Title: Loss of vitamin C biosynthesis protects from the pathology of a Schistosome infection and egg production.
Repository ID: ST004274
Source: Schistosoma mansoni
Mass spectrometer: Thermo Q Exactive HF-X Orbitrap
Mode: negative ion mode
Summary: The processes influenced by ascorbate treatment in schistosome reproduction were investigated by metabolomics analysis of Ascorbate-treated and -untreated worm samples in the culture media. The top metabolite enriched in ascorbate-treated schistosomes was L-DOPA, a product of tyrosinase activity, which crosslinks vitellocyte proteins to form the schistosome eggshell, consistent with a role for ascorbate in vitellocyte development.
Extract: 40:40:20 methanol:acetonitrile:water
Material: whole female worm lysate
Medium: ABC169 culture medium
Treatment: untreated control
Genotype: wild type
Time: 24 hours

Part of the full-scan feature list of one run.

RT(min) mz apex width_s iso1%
3.89 141.019 1.1e5 13 -
3.91 156.991 2.3e6 6 5
3.91 227.140 4.8e5 33 -
3.91 179.054 1.9e5 15 -
3.91 190.054 1.9e5 13 -
3.91 261.124 1.3e5 11 -
3.93 98.025 4.9e5 102 -
3.97 178.051 2.5e6 11 -
3.97 128.944 3.3e5 5 -
3.97 134.061 1.4e5 9 -
3.97 151.007 1.0e5 18 -
3.98 87.045 2.3e6 7 -
4.00 156.991 2.4e6 13 -
4.00 99.010 2.0e5 7 -
4.00 395.194 1.7e5 21 -
4.00 127.897 1.4e5 54 -
4.00 99.027 1.0e5 35 -
4.02 135.971 2.5e6 22 -
4.02 201.124 4.4e5 15 -
4.02 649.783 4.2e5 19 20
4.02 125.900 3.4e5 88 -
4.02 132.935 1.9e5 13 -
4.02 135.050 1.9e5 10 -
4.02 205.073 1.5e5 18 -
4.02 155.046 1.4e5 25 -
4.02 561.246 1.1e5 13 -
4.04 136.991 1.6e5 21 -
4.04 79.957 1.5e5 22 -
4.06 255.089 1.4e5 19 -
4.06 147.030 1.2e5 9 -
4.10 130.939 3.1e6 6 -
4.10 326.111 1.3e6 22 13
4.10 266.090 4.9e5 18 14
4.10 304.063 1.6e5 11 -
4.14 302.066 3.7e5 22 -
4.16 231.135 1.5e6 14 13
4.18 186.114 4.3e5 13 -
4.18 188.056 2.2e5 41 -
4.18 232.925 1.7e5 6 -
4.19 176.039 6.9e5 14 -
4.19 83.025 4.9e5 13 -
4.19 152.035 4.5e5 11 -
4.19 177.023 3.1e5 19 -
4.21 119.011 1.4e5 49 -
4.21 366.146 1.0e5 16 -
4.23 328.188 1.7e5 25 -
4.23 93.046 1.1e5 40 -
4.25 513.154 2.8e5 15 18
4.25 262.955 1.1e5 15 -
4.25 246.981 1.1e5 26 -
4.27 137.035 6.0e5 39 -
4.27 255.229 2.9e5 8 -
4.29 82.954 1.0e6 10 -
4.29 259.076 3.7e5 11 -
4.31 103.040 8.6e5 43 -
4.31 141.018 1.2e5 15 -
4.31 140.986 1.2e5 73 -
4.31 112.971 1.1e5 11 -
4.33 156.991 2.7e6 16 -
4.33 84.951 3.3e5 13 -
4.33 141.048 1.0e5 8 -
4.35 132.868 3.2e5 72 -
4.35 134.865 1.8e5 45 -
4.37 135.971 2.5e6 11 -
4.37 172.958 1.4e6 5 -
4.37 164.072 1.4e6 10 -
4.37 129.019 7.4e5 62 -
4.37 232.925 6.1e5 8 -
4.37 154.947 5.6e5 5 -
4.37 507.235 1.3e5 14 -
4.37 119.060 1.3e5 41 -
4.37 151.040 1.1e5 21 -
4.38 237.091 1.8e6 18 -
4.40 161.045 3.5e5 92 -
4.42 227.104 2.2e6 11 10
4.42 151.061 5.5e5 29 -
4.42 201.124 5.3e5 10 13
4.42 111.020 4.7e5 26 -
4.42 183.114 1.9e5 10 -
4.42 199.038 1.9e5 24 -
4.44 164.072 1.8e6 5 -
4.44 281.036 2.0e5 18 -
4.44 138.056 1.1e5 8 -
4.46 73.029 2.2e6 24 3
4.46 106.041 5.9e5 5 -
4.48 156.991 3.0e6 21 -
4.48 243.062 2.9e6 19 13
4.48 172.958 1.2e6 5 -
4.48 232.979 2.6e5 5 -
4.48 96.009 2.0e5 106 -
4.48 207.089 1.8e5 23 -
4.48 159.030 1.2e5 31 -
4.48 223.020 1.1e5 15 -
4.50 303.083 2.7e5 19 -
4.50 140.035 1.4e5 29 -
4.50 203.073 1.3e5 19 -
4.52 89.013 2.3e5 5 -
4.52 356.129 1.1e5 9 -
4.54 155.002 2.2e6 44 -
4.54 135.031 1.1e6 13 -
